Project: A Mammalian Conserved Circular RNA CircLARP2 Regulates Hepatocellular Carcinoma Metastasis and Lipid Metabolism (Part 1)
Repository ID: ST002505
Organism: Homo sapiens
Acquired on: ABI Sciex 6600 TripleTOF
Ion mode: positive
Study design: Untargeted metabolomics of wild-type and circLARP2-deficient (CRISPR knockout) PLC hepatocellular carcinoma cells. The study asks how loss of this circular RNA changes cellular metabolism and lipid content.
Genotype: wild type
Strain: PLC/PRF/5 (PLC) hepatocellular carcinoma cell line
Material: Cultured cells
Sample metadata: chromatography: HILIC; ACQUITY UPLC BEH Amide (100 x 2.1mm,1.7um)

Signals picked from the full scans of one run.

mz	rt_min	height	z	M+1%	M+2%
736.964	5.08	2.4e3	-	-	-
1043.038	5.08	2.4e3	-	-	-
747.534	5.09	2.3e4	1	33	-
788.539	5.09	2.2e4	-	-	-
1144.064	5.09	2.2e4	1	39	18
952.546	5.09	1.9e4	1	25	-
911.543	5.09	1.9e4	1	33	-
706.530	5.09	1.7e4	-	-	-
1116.544	5.09	1.4e4	1	38	-
1075.547	5.09	1.4e4	1	28	-
1034.543	5.09	1.3e4	1	33	-
1198.548	5.09	1.3e4	1	28	-
871.040	5.09	1.1e4	-	-	-
665.532	5.09	9.3e3	-	-	-
693.047	5.09	7.4e3	-	-	-
926.132	5.09	4.7e3	-	-	-
1080.042	5.09	3.9e3	-	-	-
840.010	5.09	3.6e3	-	-	-
1056.519	5.09	3.6e3	-	-	-
568.277	5.09	3.3e3	-	-	-
490.958	5.09	2.6e3	-	-	-
1199.050	5.10	7.2e3	-	-	-
994.552	5.10	4.7e3	-	-	-
1134.701	5.10	3.4e3	-	-	-
898.557	5.10	3.3e3	-	-	-
105.994	5.11	1.1e4	-	-	-
353.005	5.11	1.0e4	-	-	-
1179.015	5.11	4.2e3	-	-	-
624.529	5.11	3.1e3	-	-	-
1035.032	5.12	1.2e4	-	-	-
638.510	5.12	7.3e3	-	-	-
557.065	5.12	2.3e3	-	-	-
1172.543	5.13	7.6e3	-	-	-
803.526	5.13	7.3e3	-	-	-
584.991	5.13	6.5e3	-	-	-
1089.368	5.13	6.4e3	-	-	-
650.495	5.13	3.9e3	-	-	-
900.976	5.13	3.5e3	-	-	-
654.967	5.13	3.5e3	-	-	-
837.521	5.13	2.7e3	-	-	-
665.002	5.13	2.6e3	-	-	-
1011.032	5.13	2.4e3	-	-	-
770.968	5.13	2.3e3	-	-	-
918.524	5.14	1.9e4	2	57	-
1076.039	5.14	1.9e4	1	53	-
959.529	5.14	1.9e4	1	28	-
1041.536	5.14	1.8e4	1	29	-
878.028	5.14	1.5e4	-	-	-
1158.048	5.14	1.3e4	1	30	-
713.516	5.14	1.2e4	2	60	-
1123.537	5.14	1.2e4	1	44	-
721.015	5.14	1.1e4	-	-	-
1164.538	5.14	8.9e3	1	35	-
1083.034	5.14	8.1e3	-	-	-
796.023	5.14	8.1e3	-	-	-
888.518	5.14	7.6e3	2	89	-
1042.031	5.14	7.6e3	2	71	-
1180.028	5.14	6.0e3	-	-	-
672.518	5.14	5.7e3	-	-	-
929.522	5.14	5.6e3	-	-	-
807.016	5.14	4.7e3	-	-	-
1083.537	5.14	4.2e3	-	-	-
420.982	5.14	3.7e3	-	-	-
1085.025	5.14	3.5e3	-	-	-
930.507	5.14	3.1e3	-	-	-
886.015	5.14	2.8e3	-	-	-
597.511	5.14	2.4e3	-	-	-
770.012	5.15	2.3e4	-	-	-
754.521	5.15	2.1e4	-	-	-
524.003	5.15	2.1e4	-	-	-
795.526	5.15	2.0e4	-	-	-
836.537	5.15	1.9e4	-	-	-
1000.531	5.15	1.5e4	2	79	-
442.002	5.15	1.3e4	-	-	-
837.036	5.15	8.7e3	-	-	-
803.518	5.15	8.2e3	-	-	-
765.511	5.15	8.1e3	-	-	-
755.028	5.15	7.9e3	-	-	-
847.515	5.15	7.8e3	-	-	-
1124.040	5.15	7.7e3	-	-	-
724.513	5.15	7.6e3	-	-	-
195.994	5.15	7.0e3	-	-	-
1165.031	5.15	5.8e3	-	-	-
870.349	5.15	5.2e3	-	-	-
1167.370	5.15	4.9e3	-	-	-
1053.033	5.15	4.7e3	-	-	-
1134.526	5.15	4.4e3	2	134	-
1012.519	5.15	3.1e3	-	-	-
189.000	5.16	2.1e4	-	-	-
852.018	5.16	1.9e4	1	33	-
934.018	5.16	1.8e4	1	26	-
1098.018	5.16	7.9e3	-	-	-
559.008	5.16	4.8e3	-	-	-
1012.049	5.16	3.4e3	-	-	-
1093.032	5.16	2.4e3	2	210	-
274.027	5.18	1.7e4	-	-	-
967.524	5.18	1.3e4	-	-	-
595.149	5.18	1.2e4	-	-	-
764.021	5.18	9.1e3	1	36	-
758.644	5.18	6.4e3	-	-	-
1144.691	5.18	6.1e3	-	-	-
676.893	5.18	5.7e3	-	-	-
436.007	5.18	5.2e3	-	-	-
514.411	5.18	4.0e3	-	-	-
520.034	5.19	1.8e4	-	-	-
679.511	5.19	1.6e4	-	-	-
684.036	5.19	1.2e4	-	-	-
1035.024	5.19	1.1e4	-	-	-
1117.030	5.19	1.1e4	-	-	-
1089.361	5.19	1.0e4	-	-	-
1008.527	5.19	9.8e3	1	48	-
1062.360	5.19	9.7e3	-	-	-
192.022	5.19	9.6e3	-	-	-
438.030	5.19	9.2e3	-	-	-
1007.361	5.19	5.6e3	3	153	-
514.402	5.19	5.0e3	-	-	-
654.068	5.19	3.9e3	-	-	-
349.914	5.19	3.6e3	-	-	-
886.529	5.19	3.4e3	-	-	-
1116.361	5.20	2.1e4	-	-	-
600.014	5.20	1.2e4	1	29	-
1049.530	5.20	1.0e4	1	50	-
953.024	5.20	9.1e3	-	-	-
1010.031	5.20	8.9e3	-	-	-
353.001	5.20	7.6e3	-	-	-
1035.361	5.20	5.1e3	-	-	-
721.514	5.20	5.0e3	-	-	-
1003.878	5.20	3.8e3	-	-	-
1069.679	5.20	3.8e3	-	-	-
1179.011	5.20	3.6e3	-	-	-
639.012	5.20	3.5e3	-	-	-
1042.680	5.20	2.3e3	-	-	-
1091.538	5.20	2.3e3	2	195	-
978.502	5.21	9.5e3	-	-	-
814.999	5.21	5.0e3	-	-	-
1061.686	5.22	1.9e4	-	-	-
978.000	5.22	1.8e4	1	25	-
1019.003	5.22	1.6e4	-	-	-
1142.007	5.22	1.1e4	1	42	-
949.990	5.22	9.0e3	-	-	-
1019.512	5.22	8.8e3	1	19	-
898.023	5.22	7.4e3	-	-	-
1144.712	5.22	5.6e3	-	-	-
1097.011	5.22	5.6e3	-	-	-
650.994	5.22	4.9e3	-	-	-
870.689	5.22	4.2e3	-	-	-
732.990	5.22	4.2e3	-	-	-
1062.704	5.22	4.2e3	-	-	-
272.005	5.22	4.1e3	-	-	-
1179.350	5.22	3.2e3	-	-	-
1114.988	5.22	3.1e3	-	-	-
1192.025	5.22	3.0e3	-	-	-
104.672	5.22	2.7e3	-	-	-
854.998	5.23	2.2e4	2	66	-
980.023	5.23	1.5e4	-	-	-
732.492	5.23	1.2e4	-	-	-
1183.005	5.23	1.1e4	1	49	-
952.693	5.23	1.1e4	-	-	-
703.982	5.23	5.6e3	-	-	-
898.349	5.23	4.3e3	-	-	-
953.354	5.23	4.2e3	-	-	-
1042.342	5.23	3.9e3	-	-	-
539.972	5.23	3.8e3	-	-	-
886.029	5.23	3.2e3	-	-	-
72.356	5.23	2.7e3	-	-	-
519.021	5.23	2.4e3	-	-	-
813.997	5.24	2.3e4	-	-	-
895.998	5.24	2.0e4	-	-	-
937.000	5.24	2.0e4	-	-	-
979.688	5.24	1.8e4	1	28	-
1144.029	5.24	1.8e4	-	-	-
1101.005	5.24	1.3e4	1	37	-
885.523	5.24	1.1e4	-	-	-
897.683	5.24	1.1e4	-	-	-
638.509	5.24	9.7e3	-	-	-
773.496	5.24	9.7e3	-	-	-
937.499	5.24	9.4e3	-	-	-
1101.507	5.24	8.7e3	-	-	-
980.359	5.24	8.3e3	-	-	-
1097.343	5.24	4.0e3	-	-	-
960.341	5.24	3.9e3	-	-	-
898.362	5.24	3.3e3	-	-	-
1151.681	5.24	3.1e3	-	-	-
1015.335	5.24	2.9e3	-	-	-
568.995	5.24	2.7e3	-	-	-
871.991	5.24	2.7e3	-	-	-
881.266	5.24	2.6e3	-	-	-
1150.779	5.24	2.3e3	-	-	-
649.992	5.25	2.3e4	-	-	-
1198.366	5.25	1.8e4	1	35	-
1060.001	5.25	1.5e4	2	65	-
1116.695	5.25	1.5e4	1	19	-
1198.693	5.25	1.3e4	-	-	-
186.420	5.25	1.1e4	-	-	-
814.489	5.25	1.0e4	-	-	-
1131.531	5.25	8.9e3	-	-	-
1089.694	5.25	8.6e3	-	-	-
595.161	5.25	8.3e3	-	-	-
1070.016	5.25	4.5e3	-	-	-
925.355	5.25	4.2e3	3	95	-
1034.356	5.26	2.1e4	-	-	-
513.406	5.26	1.9e4	-	-	-
1034.694	5.26	1.9e4	1	13	-
1062.027	5.26	1.9e4	-	-	-
952.355	5.26	1.6e4	-	-	-
1117.362	5.26	1.4e4	-	-	-
1171.365	5.26	1.3e4	-	-	-
312.038	5.26	1.3e4	-	-	-
1171.703	5.26	1.2e4	-	-	-
1144.364	5.26	1.0e4	-	-	-
1113.992	5.26	9.8e3	-	-	-
1142.506	5.26	9.3e3	1	17	-
1199.032	5.26	9.2e3	-	-	-
676.900	5.26	7.1e3	1	28	-
922.130	5.26	6.0e3	-	-	-
1124.343	5.26	5.4e3	-	-	-
570.041	5.26	4.8e3	-	-	-
336.037	5.26	4.3e3	-	-	-
953.992	5.26	3.7e3	-	-	-
979.502	5.26	3.6e3	-	-	-
804.013	5.26	3.2e3	-	-	-
987.675	5.26	3.1e3	-	-	-
1044.764	5.26	2.9e3	-	-	-
664.995	5.26	2.6e3	-	-	-
1143.695	5.27	1.9e4	-	-	-
844.520	5.27	9.8e3	-	-	-
896.499	5.27	9.5e3	-	-	-
1183.512	5.27	7.1e3	-	-	-
558.043	5.27	7.1e3	-	-	-
1124.671	5.27	4.4e3	-	-	-
886.056	5.27	3.5e3	-	-	-
1152.020	5.27	3.3e3	-	-	-
476.045	5.27	3.2e3	-	-	-
1085.629	5.27	2.6e3	-	-	-
897.002	5.28	4.9e3	-	-	-
722.053	5.28	2.5e3	-	-	-
938.008	5.29	3.8e3	-	-	-
527.492	5.29	3.4e3	-	-	-
561.010	5.29	3.0e3	-	-	-
643.011	5.29	3.0e3	-	-	-
148.034	5.29	2.6e3	-	-	-
856.497	5.29	2.3e3	-	-	-
649.985	5.31	2.2e4	-	-	-
268.167	5.31	2.0e4	-	-	-
431.659	5.31	1.3e4	-	-	-
568.488	5.31	1.3e4	-	-	-
814.497	5.31	1.0e4	-	-	-
840.395	5.31	6.4e3	-	-	-
519.014	5.31	5.1e3	-	-	-
704.979	5.31	3.2e3	-	-	-
586.078	5.31	2.6e3	-	-	-
432.657	5.31	2.6e3	-	-	-
912.990	5.31	2.3e3	-	-	-
1019.501	5.32	9.9e3	-	-	-
315.004	5.32	3.8e3	-	-	-
232.167	5.32	3.1e3	-	-	-
1061.016	5.33	3.6e3	-	-	-
677.973	5.33	3.0e3	-	-	-
912.999	5.33	2.9e3	-	-	-
490.961	5.33	2.5e3	-	-	-
855.995	5.34	4.1e3	1	54	-
277.086	5.34	3.0e3	-	-	-
1199.017	5.34	2.5e3	-	-	-
650.990	5.35	5.2e3	-	-	-
732.998	5.35	5.0e3	-	-	-
500.986	5.35	4.2e3	-	-	-
695.986	5.35	3.0e3	-	-	-
527.492	5.36	5.8e3	-	-	-
773.994	5.36	5.2e3	1	27	-
980.039	5.36	4.5e3	-	-	-
614.982	5.36	2.9e3	-	-	-
547.042	5.36	2.9e3	-	-	-
219.034	5.36	2.8e3	-	-	-
748.989	5.36	2.3e3	-	-	-
855.505	5.37	8.9e3	-	-	-
1020.000	5.37	4.3e3	-	-	-
682.022	5.37	4.2e3	-	-	-
654.957	5.37	3.5e3	-	-	-
582.992	5.37	2.9e3	-	-	-
829.001	5.37	2.8e3	-	-	-
1104.994	5.37	2.5e3	-	-	-
590.986	5.37	2.4e3	-	-	-
383.039	5.37	2.4e3	-	-	-
1196.994	5.37	2.4e3	-	-	-
732.500	5.38	1.1e4	-	-	-
609.989	5.38	3.3e3	-	-	-
591.020	5.38	2.5e3	-	-	-
286.969	5.39	6.7e3	-	-	-
1113.482	5.39	3.4e3	-	-	-
937.999	5.39	3.3e3	-	-	-
1072.485	5.39	3.0e3	2	74	-
636.979	5.39	2.7e3	-	-	-
736.966	5.39	2.5e3	-	-	-
584.981	5.39	2.4e3	-	-	-
526.986	5.40	1.8e4	-	-	-
1194.989	5.40	1.7e4	1	35	-
366.973	5.40	7.7e3	-	-	-
814.995	5.40	4.5e3	-	-	-
1153.987	5.40	4.3e3	1	39	-
572.064	5.40	4.0e3	-	-	-
345.015	5.40	3.7e3	-	-	-
900.965	5.40	3.5e3	-	-	-
254.981	5.40	3.4e3	-	-	-
1154.497	5.40	2.9e3	-	-	-
1061.503	5.40	2.6e3	-	-	-
252.106	5.40	2.4e3	-	-	-
707.984	5.40	2.3e3	-	-	-
785.978	5.41	1.6e4	1	35	-
694.984	5.41	1.6e4	1	23	22
907.980	5.41	1.6e4	1	23	-
691.490	5.41	9.7e3	2	54	-
513.409	5.41	7.0e3	-	-	-
1071.983	5.41	6.6e3	1	34	-
326.054	5.41	6.1e3	-	-	-
1195.486	5.41	5.0e3	2	121	-
390.048	5.41	4.2e3	-	-	-
1031.484	5.41	3.9e3	-	-	-
436.007	5.41	3.5e3	-	-	-
664.989	5.41	3.0e3	-	-	-
490.959	5.41	2.9e3	-	-	-
903.984	5.41	2.8e3	-	-	-
572.957	5.41	2.7e3	-	-	-
1055.948	5.41	2.7e3	-	-	-
476.045	5.41	2.6e3	-	-	-
672.991	5.41	2.6e3	-	-	-
780.981	5.41	2.4e3	-	-	-
949.477	5.42	5.5e3	-	-	-
582.988	5.42	2.9e3	-	-	-
485.984	5.42	2.6e3	-	-	-
825.975	5.44	1.6e4	1	18	-
568.491	5.44	1.3e4	1	8	-
878.959	5.44	9.0e3	1	19	-
989.981	5.44	8.8e3	2	70	-
826.478	5.44	7.1e3	-	-	-
703.468	5.44	6.4e3	-	-	-
1083.966	5.44	5.5e3	-	-	-
500.992	5.44	5.4e3	-	-	-
1124.967	5.44	5.2e3	-	-	-
621.475	5.44	5.2e3	-	-	-
818.970	5.44	4.5e3	-	-	-
1165.969	5.44	4.1e3	1	35	-
595.969	5.44	4.0e3	-	-	-
1046.953	5.44	3.0e3	-	-	-
739.980	5.44	2.8e3	-	-	-
528.981	5.44	2.7e3	-	-	-
973.943	5.44	2.6e3	-	-	-
204.965	5.44	2.6e3	-	-	-
1166.473	5.44	2.6e3	-	-	-
610.987	5.44	2.4e3	-	-	-
746.993	5.44	2.4e3	-	-	-
698.977	5.44	2.3e3	-	-	-
778.984	5.44	2.3e3	-	-	-
579.970	5.45	1.7e4	-	-	-
1054.943	5.45	7.7e3	-	-	-
703.475	5.45	6.6e3	-	-	-
120.965	5.45	6.4e3	-	-	-
744.473	5.45	6.2e3	-	-	-
1042.967	5.45	6.1e3	2	64	-
908.482	5.45	5.8e3	-	-	-
785.482	5.45	5.7e3	-	-	-
1128.959	5.45	3.7e3	-	-	-
710.959	5.45	3.6e3	-	-	-
961.463	5.45	3.2e3	-	-	-
964.954	5.45	3.0e3	-	-	-
657.976	5.45	2.8e3	-	-	-
1125.473	5.45	2.3e3	-	-	-
661.969	5.46	1.6e4	2	42	-
743.971	5.46	1.6e4	1	18	-
755.951	5.46	9.2e3	-	-	-
919.953	5.46	7.6e3	2	64	-
497.967	5.46	7.6e3	-	-	-
837.954	5.46	6.9e3	2	56	-
1136.948	5.46	6.8e3	1	37	-
960.958	5.46	5.9e3	1	28	-
390.991	5.46	5.5e3	-	-	-
1001.961	5.46	5.4e3	2	71	-
575.977	5.46	4.0e3	-	-	-
160.033	5.46	3.9e3	-	-	-
797.454	5.46	2.8e3	-	-	-
426.986	5.46	2.6e3	-	-	-
181.007	5.46	2.6e3	-	-	-
1177.950	5.46	2.5e3	-	-	-
227.992	5.46	2.5e3	-	-	-
879.461	5.46	2.5e3	2	70	-
1064.972	5.46	2.5e3	-	-	-
833.963	5.46	2.4e3	-	-	-
890.940	5.47	1.2e4	1	24	13
591.950	5.47	8.3e3	-	-	-
796.957	5.47	6.8e3	-	-	-
578.956	5.47	6.7e3	-	-	-
509.947	5.47	6.3e3	-	-	-
580.469	5.47	4.5e3	-	-	-
882.953	5.47	3.6e3	-	-	-
539.472	5.47	3.5e3	-	-	-
800.948	5.47	3.5e3	-	-	-
704.970	5.47	3.4e3	-	-	-
756.459	5.47	2.7e3	-	-	-
636.939	5.47	2.7e3	-	-	-
587.956	5.47	2.6e3	-	-	-
726.933	5.48	1.9e4	1	17	-
